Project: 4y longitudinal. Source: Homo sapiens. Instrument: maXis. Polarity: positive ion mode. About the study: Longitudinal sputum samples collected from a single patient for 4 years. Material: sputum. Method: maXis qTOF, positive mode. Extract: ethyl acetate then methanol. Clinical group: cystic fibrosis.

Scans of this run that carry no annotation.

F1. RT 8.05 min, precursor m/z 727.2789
677.293 8
665.805 8
661.292 8
660.293 41
659.292 100
608.397 7
589.568 8
587.537 16
504.366 7
491.375 12
484.817 8
478.331 11
468.347 9
392.293 10
339.374 8
339.292 30
339.216 7
338.280 11
337.277 15
295.314 8
226.953 7
184.071 15

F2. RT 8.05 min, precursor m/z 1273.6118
1213.499 20
1201.273 25
1180.470 25
1179.725 35
1052.679 20
944.013 19
769.609 19
728.537 25
659.253 35
640.345 20
639.306 22
638.846 18
638.310 62
637.463 22
637.378 23
637.308 100
636.805 18
636.247 24
633.142 21
581.265 41
581.217 20
353.277 24

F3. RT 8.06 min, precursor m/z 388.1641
365.151 45
363.227 56
344.201 44
343.198 41
340.386 53
339.220 49
337.207 41
329.215 52
328.854 54
321.101 37
291.153 41
239.147 40
235.102 61
222.021 46
184.067 48
161.129 42
149.024 53
147.119 100
140.109 41
135.115 48
121.103 41
96.093 56

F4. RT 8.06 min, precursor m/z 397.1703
373.281 28
373.238 27
371.247 49
370.927 30
366.868 31
365.143 33
321.225 30
311.200 27
307.964 30
302.897 30
292.806 34
285.166 28
269.227 29
267.066 30
262.926 48
240.933 30
240.034 31
234.133 31
194.936 28
189.161 33
149.009 28
147.119 100

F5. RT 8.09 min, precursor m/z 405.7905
403.195 35
385.409 28
378.776 30
371.234 32
356.749 31
346.224 36
344.918 28
343.253 36
343.196 38
339.222 100
334.894 31
319.205 30
267.160 34
264.269 36
242.923 33
240.025 29
200.965 33
184.100 28
184.073 57
179.066 27
166.090 32
120.086 29

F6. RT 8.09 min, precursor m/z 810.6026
810.591 26
786.875 8
766.537 6
766.491 6
751.531 6
644.593 6
628.543 7
627.538 8
626.496 6
625.524 8
605.524 6
410.199 6
207.999 25
202.994 6
191.174 7
185.075 13
184.074 100
173.090 7
168.063 7
146.978 9
135.002 10
125.003 14

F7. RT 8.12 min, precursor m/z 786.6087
784.578 8
783.587 8
765.017 6
725.516 10
718.009 8
632.243 5
605.554 20
604.853 6
604.542 8
603.539 11
594.904 7
504.353 5
499.346 8
496.317 5
425.331 6
361.354 5
339.290 5
333.221 5
185.079 6
184.075 100
135.122 6
123.119 5

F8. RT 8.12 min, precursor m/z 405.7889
389.204 30
386.453 27
385.333 100
364.261 32
357.237 45
343.308 27
341.232 40
339.227 40
327.217 31
321.217 42
314.897 29
283.995 30
262.254 40
260.139 33
244.190 29
236.235 32
184.102 27
184.077 60
166.062 34
162.958 43
155.014 28
93.073 29

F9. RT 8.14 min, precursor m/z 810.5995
808.648 6
808.588 14
806.576 7
751.595 8
751.530 6
709.767 6
705.505 6
695.718 6
628.549 10
627.544 11
606.549 8
478.832 7
475.381 6
451.311 6
438.158 6
421.281 6
293.296 7
207.999 30
185.076 7
184.075 100
171.069 7
104.108 8

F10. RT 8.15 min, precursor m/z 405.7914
386.347 60
385.341 84
373.292 75
363.889 55
362.910 60
360.250 56
357.241 65
352.907 61
347.187 68
343.206 63
341.224 59
339.224 98
321.750 73
321.212 84
313.202 95
280.078 57
274.174 64
269.338 66
252.166 63
248.165 55
217.161 64
184.074 100

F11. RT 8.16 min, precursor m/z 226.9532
211.112 12
200.940 14
183.053 37
166.064 45
164.922 68
159.049 32
143.138 23
127.895 42
115.024 37
101.953 100

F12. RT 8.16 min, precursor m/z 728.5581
682.516 16
589.556 31
588.549 19
545.515 15
545.458 17
498.883 18
467.335 15
466.317 17
392.294 37
379.788 16
340.296 16
339.292 100
338.280 33
337.276 52
312.342 18
308.300 16
184.077 20
175.151 16
153.121 16
133.103 14
97.101 17
59.908 14

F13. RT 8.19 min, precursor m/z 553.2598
553.257 100
551.631 15
551.383 14
532.384 15
419.185 37
344.175 15
331.219 86
314.209 40
313.207 100
301.214 73
296.205 20
295.194 86
294.897 14
294.234 14
282.043 15
277.144 14
262.046 14
259.988 16
257.248 48
145.119 16
131.104 19
117.091 16

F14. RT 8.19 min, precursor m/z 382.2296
365.238 19
361.251 19
360.258 53
349.229 17
345.247 18
332.218 65
331.219 100
329.262 21
314.217 27
313.208 89
308.195 23
305.288 17
297.197 17
296.197 25
295.198 88
295.023 18
280.221 21
271.150 17
231.109 19
209.081 36
201.101 19
142.033 19

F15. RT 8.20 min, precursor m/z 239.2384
193.003 34
181.994 47
179.034 53
176.987 44
169.934 5
163.003 46
152.951 61
134.945 100
125.095 42
110.975 55
109.102 99
99.992 36
95.089 36

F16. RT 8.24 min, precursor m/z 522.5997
522.602 100
498.203 10
481.296 9
452.864 9
438.845 9
422.831 10
416.186 9
408.661 11
371.219 9
359.261 10
348.873 10
343.732 11
343.242 8
340.221 10
339.221 8
321.225 9
304.186 10
262.923 11
253.115 11
236.248 11
211.153 9
135.000 9

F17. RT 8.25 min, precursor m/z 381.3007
342.242 51
341.239 82
324.229 78
307.193 49
258.043 55
235.126 59
230.115 47
223.053 91
193.083 47
184.075 51
180.963 57
179.973 55
149.012 52
142.938 52
141.060 48
131.002 54
123.117 49
123.042 70
114.028 59
113.027 56
112.995 57
112.029 100

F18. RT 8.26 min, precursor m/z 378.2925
378.293 12
360.255 5
359.249 15
342.241 4
341.311 8
341.238 13
323.231 13
315.098 4
295.201 7
267.260 6
246.163 4
245.160 47
226.144 5
224.055 5
223.050 44
217.148 5
149.012 6
131.001 12
121.038 4
114.024 5
112.029 100
103.021 4

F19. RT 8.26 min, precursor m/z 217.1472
205.086 16
197.997 17
174.115 18
164.976 18
157.102 28
149.015 24
135.110 27
131.029 14
131.001 100
122.022 16
116.984 18
112.991 39
109.101 18
98.974 34

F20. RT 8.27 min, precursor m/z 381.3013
363.229 16
344.229 17
343.245 17
341.237 50
327.239 17
324.238 42
323.227 22
249.006 19
241.069 21
223.049 40
212.044 18
176.955 16
152.015 19
149.011 36
133.002 17
131.002 81
115.005 17
113.030 29
112.029 100
107.017 17
103.024 16
97.104 17

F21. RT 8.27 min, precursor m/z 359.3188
343.179 19
342.247 25
341.295 24
341.243 37
340.350 23
335.243 27
273.147 28
249.940 18
211.135 25
209.084 27
159.137 27
145.123 22
135.113 29
125.133 27
123.116 68
123.038 19
121.103 21
109.101 92
107.084 45
106.087 22
97.109 33
95.086 100

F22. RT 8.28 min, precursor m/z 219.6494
176.027 21
168.109 30
167.024 28
165.025 27
160.117 36
152.981 21
152.951 26
151.018 31
149.012 46
142.822 13
137.054 25
134.947 28
133.035 22
132.005 27
131.072 13
131.001 100
121.103 23
116.984 20
112.993 30
103.026 45
100.990 10
95.086 76

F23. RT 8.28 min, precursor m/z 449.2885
402.856 38
391.284 42
372.842 35
369.338 42
346.220 68
341.243 68
339.223 100
337.225 46
331.211 52
327.222 48
321.211 38
313.208 62
266.900 36
236.122 37
216.976 39
216.920 45
162.945 40
157.147 48
137.061 44
136.928 43
134.995 39
90.977 52

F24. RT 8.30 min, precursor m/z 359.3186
357.230 38
341.243 73
340.228 24
339.220 100
323.232 24
322.219 25
321.216 63
273.104 39
269.146 26
255.137 27
251.137 24
172.985 24
163.156 28
153.129 25
137.059 24
121.104 37
115.084 28
111.122 48
110.105 26
109.107 38
97.102 25
95.089 55

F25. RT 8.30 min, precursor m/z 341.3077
339.221 100
324.231 20
323.219 18
322.213 43
321.207 54
315.183 25
297.912 21
297.181 20
287.156 23
270.155 24
269.135 24
254.888 25
241.112 26
235.089 21
213.080 22
205.069 40
199.066 24
184.073 24
149.009 19
135.106 18
114.091 28
112.995 18

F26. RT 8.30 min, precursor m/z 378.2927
376.328 33
359.247 38
342.310 31
341.302 41
341.234 36
340.232 42
339.222 95
335.262 30
323.227 37
322.718 31
321.209 74
249.066 32
245.158 63
224.051 47
223.053 47
195.073 34
162.940 33
135.002 34
121.030 34
114.024 37
112.028 100
97.022 35

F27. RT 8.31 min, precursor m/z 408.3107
361.206 13
357.233 31
343.192 14
341.240 14
340.227 25
339.274 13
339.223 88
322.216 35
321.214 100
266.176 14
264.276 13
259.048 14
234.117 13
224.111 13
215.101 23
201.087 16
194.904 13
184.076 23
180.959 15
173.106 17
169.055 14
136.073 13

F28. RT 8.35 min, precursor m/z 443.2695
382.262 9
377.259 6
360.256 10
359.251 67
343.260 7
342.246 22
341.239 100
324.233 17
323.229 53
316.166 7
305.201 6
292.162 8
258.943 8
251.137 6
203.059 6
155.031 6
137.056 6
131.011 6
129.066 7
112.991 6
112.119 6
110.067 7

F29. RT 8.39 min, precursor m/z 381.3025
381.301 43
373.315 26
363.252 25
361.261 35
360.257 32
359.249 42
346.227 23
342.241 65
341.234 100
325.238 27
324.232 52
249.151 23
223.051 28
163.148 25
161.048 32
149.009 39
131.000 59
113.029 26
112.991 41
112.029 58
110.101 26
109.103 48

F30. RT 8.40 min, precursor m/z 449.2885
447.337 30
416.263 23
407.290 16
383.318 17
382.313 22
381.299 100
378.261 24
370.046 22
363.301 21
361.259 21
342.306 17
339.214 17
330.240 19
329.251 19
328.219 22
264.134 31
240.028 23
223.087 20
184.992 21
158.966 18
123.040 19
90.977 25

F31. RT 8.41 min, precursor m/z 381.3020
363.231 22
361.240 21
360.256 52
359.253 45
357.121 30
346.239 20
341.240 100
339.216 18
323.225 34
227.044 19
223.048 24
209.061 21
189.143 18
179.109 25
149.016 60
147.041 23
131.002 60
123.049 25
121.061 18
112.026 28
103.024 29
96.996 18

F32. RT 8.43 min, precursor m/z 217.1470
193.141 19
186.136 17
149.014 39
136.045 23
135.106 18
133.975 6
131.003 100
112.993 23
111.114 16
109.105 18
100.984 16
98.974 15
97.102 21

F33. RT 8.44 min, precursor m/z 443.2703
432.887 15
415.277 17
378.254 16
377.253 25
359.250 100
349.217 19
343.257 17
342.242 14
341.241 83
323.229 59
282.862 17
278.970 17
177.095 15
166.064 14
165.163 15
162.950 15
158.998 14
137.138 16
137.061 15
137.020 15
123.044 17
112.991 17

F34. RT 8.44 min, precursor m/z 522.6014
522.599 100
462.327 5
421.927 5
408.870 4
397.763 5
391.327 4
382.297 5
362.872 5
360.873 5
356.862 4
344.079 5
339.308 4
333.275 4
321.215 4
302.931 4
271.318 4
265.147 5
247.132 5
225.080 5
209.090 4
184.075 4
161.956 5

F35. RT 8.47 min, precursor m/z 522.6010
522.599 100
520.058 4
519.536 4
476.831 5
458.958 5
438.208 4
365.291 7
362.872 3
357.230 5
353.239 5
341.239 4
339.290 5
331.229 5
270.320 4
260.167 5
248.018 4
211.086 5
198.973 4
196.100 4
162.922 4
161.028 4
133.083 4

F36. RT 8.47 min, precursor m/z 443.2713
441.334 29
360.261 34
359.250 99
343.190 28
342.243 43
341.238 100
329.207 29
324.245 35
323.229 29
311.298 32
300.939 31
277.055 28
250.003 34
239.009 31
222.911 31
185.070 39
184.073 35
177.008 29
162.950 33
149.014 36
116.062 43
107.969 28

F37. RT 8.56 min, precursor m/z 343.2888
341.268 25
341.180 23
303.160 29
290.013 9
265.272 83
264.268 83
247.238 29
242.960 33
239.246 46
210.020 25
186.084 35
184.077 100
162.943 36
140.973 38
124.999 50
117.091 46
93.075 29

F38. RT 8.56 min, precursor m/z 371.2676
371.269 82
369.428 33
365.322 32
365.261 34
363.783 35
362.764 83
362.258 100
356.760 33
330.892 33
323.226 37
314.883 35
295.225 40
279.166 34
264.266 55
258.042 33
248.146 33
244.172 46
226.962 33
202.928 43
192.909 42
180.960 78
151.016 35

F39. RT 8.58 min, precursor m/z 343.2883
341.386 18
341.279 20
341.187 20
309.170 26
302.059 24
291.129 12
278.139 27
276.866 25
265.269 44
264.267 63
208.952 20
185.070 26
184.076 100

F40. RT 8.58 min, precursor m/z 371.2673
371.271 23
369.429 58
369.258 20
368.434 37
365.398 20
363.265 21
362.755 66
362.410 29
362.258 100
352.361 23
330.093 21
265.281 19
264.296 19
261.157 24
244.753 28
240.046 48
224.099 20
207.209 28
198.968 24
184.073 24
162.950 16
161.131 24

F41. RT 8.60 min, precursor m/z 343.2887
341.294 13
341.219 32
341.176 33
341.125 26
302.159 17
280.944 23
278.903 33
265.276 22
265.083 14
264.271 58
259.119 21
256.265 22
229.162 12
227.157 32
185.079 27
184.074 100
161.966 31
159.076 23
140.958 27
129.985 22
125.001 28
105.032 21

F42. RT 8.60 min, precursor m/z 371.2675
371.268 38
369.429 75
369.327 38
368.154 39
362.266 45
295.194 41
286.007 45
279.272 49
265.269 40
265.128 38
264.271 100
261.173 38
261.141 45
255.231 39
253.147 36
252.144 45
245.729 40
198.971 36
184.083 36
183.067 52
147.121 48
146.978 38

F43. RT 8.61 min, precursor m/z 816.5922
816.586 29
814.619 11
813.546 14
812.554 11
759.521 19
758.537 24
758.458 9
757.513 27
725.591 10
724.594 10
652.393 9
629.558 12
612.808 12
529.271 10
452.983 10
345.162 9
339.231 9
289.264 11
207.995 20
185.078 20
184.073 100
124.999 9

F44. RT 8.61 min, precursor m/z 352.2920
350.279 3
350.182 3
311.249 3
303.184 3
267.271 3
266.283 4
265.274 19
264.271 64
264.215 4
256.266 5
241.907 4
239.221 3
237.221 3
225.110 3
224.167 3
185.079 11
184.075 100
166.061 4
162.006 3
125.002 8
105.066 3
102.093 3

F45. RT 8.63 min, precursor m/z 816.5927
816.589 33
813.556 10
804.435 7
773.622 8
770.503 8
760.526 8
759.519 9
758.518 21
757.526 25
726.803 7
726.537 7
725.566 12
631.577 7
390.843 7
260.145 7
215.177 9
204.090 7
203.144 7
186.082 7
185.083 11
184.075 100
125.002 8

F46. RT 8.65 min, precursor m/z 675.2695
675.269 100
656.308 6
625.804 6
542.771 7
542.498 7
514.802 7
497.839 7
474.175 7
462.486 7
443.796 7
410.038 7
408.144 13
407.306 7
407.145 40
365.230 6
336.938 6
334.894 6
293.177 7
286.041 7
265.261 7
200.954 9
184.079 7

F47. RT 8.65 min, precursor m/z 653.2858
653.286 58
645.922 13
599.216 16
598.225 23
597.223 100
596.579 19
542.157 35
541.161 35
486.866 17
485.092 14
477.387 15
465.131 15
421.788 12
386.152 15
385.163 27
329.175 17
329.096 47
299.116 13
226.962 15
158.966 17
151.109 14
129.102 13

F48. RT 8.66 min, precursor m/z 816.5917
816.594 37
814.539 10
812.561 15
760.581 15
759.547 16
758.522 29
757.515 54
755.518 12
728.623 10
726.579 14
725.558 12
666.476 11
640.245 13
557.827 11
544.832 11
543.523 11
490.367 10
238.228 10
209.998 10
207.999 23
188.082 11
184.074 100

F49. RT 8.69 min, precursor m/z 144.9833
133.966 47
124.015 44
122.108 13
121.967 73
117.059 5
106.004 47
105.951 47
105.058 56
104.958 55
103.955 100

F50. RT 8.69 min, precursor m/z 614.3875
612.286 14
521.519 18
520.508 63
503.510 35
502.499 37
437.196 12
370.870 13
366.145 29
282.280 16
270.973 13
265.277 17
264.265 54
261.115 13
204.090 92
186.076 54
177.114 14
169.069 16
168.065 100
144.070 41
138.078 15
138.057 91
126.054 13

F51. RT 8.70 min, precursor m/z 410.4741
410.473 100
403.255 9
393.136 11
372.266 10
362.759 18
362.259 17
360.288 11
356.212 11
339.221 10
324.870 11
264.272 12
259.035 10
258.053 15
253.140 10
251.140 9
249.141 12
244.156 11
214.264 9
198.969 12
162.946 9
136.015 10
135.113 10

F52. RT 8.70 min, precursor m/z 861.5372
859.589 18
858.603 24
803.538 18
795.586 19
792.595 22
791.597 24
772.814 18
730.816 15
727.564 23
726.565 45
725.558 100
706.748 18
701.773 16
700.840 16
666.490 18
524.607 17
512.835 16
504.473 24
492.392 16
409.184 16
387.306 25
184.070 17

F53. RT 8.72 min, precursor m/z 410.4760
410.475 100
397.239 16
390.135 17
380.269 20
371.775 24
371.263 17
359.729 19
353.266 19
352.873 20
333.729 26
264.266 41
258.042 29
246.925 18
244.147 20
242.275 15
208.135 21
184.071 27
178.127 16
164.146 23
162.951 18
121.011 23
104.106 19

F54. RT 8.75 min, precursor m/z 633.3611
633.360 39
631.467 25
630.479 17
591.230 16
561.038 15
554.790 24
552.599 16
543.328 16
520.512 14
492.596 25
470.866 20
430.920 15
366.141 100
362.925 37
353.090 13
302.052 19
295.947 21
275.137 31
271.131 20
243.935 20
226.956 33
168.076 20

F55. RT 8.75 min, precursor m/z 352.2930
350.191 7
313.299 5
311.224 4
278.156 5
265.274 15
265.099 4
264.271 47
262.261 5
256.267 7
240.915 7
222.909 3
212.914 3
186.079 4
185.080 9
184.200 4
184.121 6
184.075 100
125.000 17
109.105 4
104.108 6
101.046 6
99.061 4

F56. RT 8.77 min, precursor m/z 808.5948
798.626 27
796.636 18
767.512 18
742.674 17
725.572 41
723.073 20
703.440 18
683.582 18
671.630 18
627.533 17
626.586 18
583.787 19
490.350 19
459.858 20
423.113 19
405.296 17
336.929 20
208.000 51
185.068 34
184.075 100
183.210 19
110.021 18

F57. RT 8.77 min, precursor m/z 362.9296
361.368 54
361.244 62
300.896 72
297.071 49
294.945 54
292.169 54
278.913 86
266.289 42
264.267 30
242.923 57
232.212 35
230.064 65
228.840 18
227.958 68
226.953 49
222.128 55
181.090 66
158.966 100
121.103 82
105.066 59

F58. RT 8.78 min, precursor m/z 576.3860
576.391 100
574.436 51
573.427 48
540.766 60
528.827 54
478.871 62
463.360 48
450.825 59
441.313 59
415.358 48
400.291 46
394.837 45
385.378 56
367.245 47
360.900 46
309.156 46
304.902 64
293.133 57
284.961 52
265.968 46
264.153 54
188.102 70

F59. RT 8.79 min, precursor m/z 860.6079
843.629 11
842.608 20
796.611 15
795.620 11
794.588 13
792.574 12
791.602 11
790.578 10
726.570 21
725.630 12
725.556 45
711.252 10
666.481 14
603.542 11
523.613 11
519.494 25
518.499 100
512.331 13
501.483 10
262.255 24
227.136 10
184.080 14

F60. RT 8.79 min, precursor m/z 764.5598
764.549 27
762.596 11
727.565 10
725.535 11
709.520 14
708.502 21
707.512 11
706.488 23
705.491 12
694.474 10
666.468 15
577.524 17
559.493 10
424.883 11
405.272 9
378.908 10
268.940 10
200.957 12
185.079 16
184.074 100
168.970 12
146.982 9
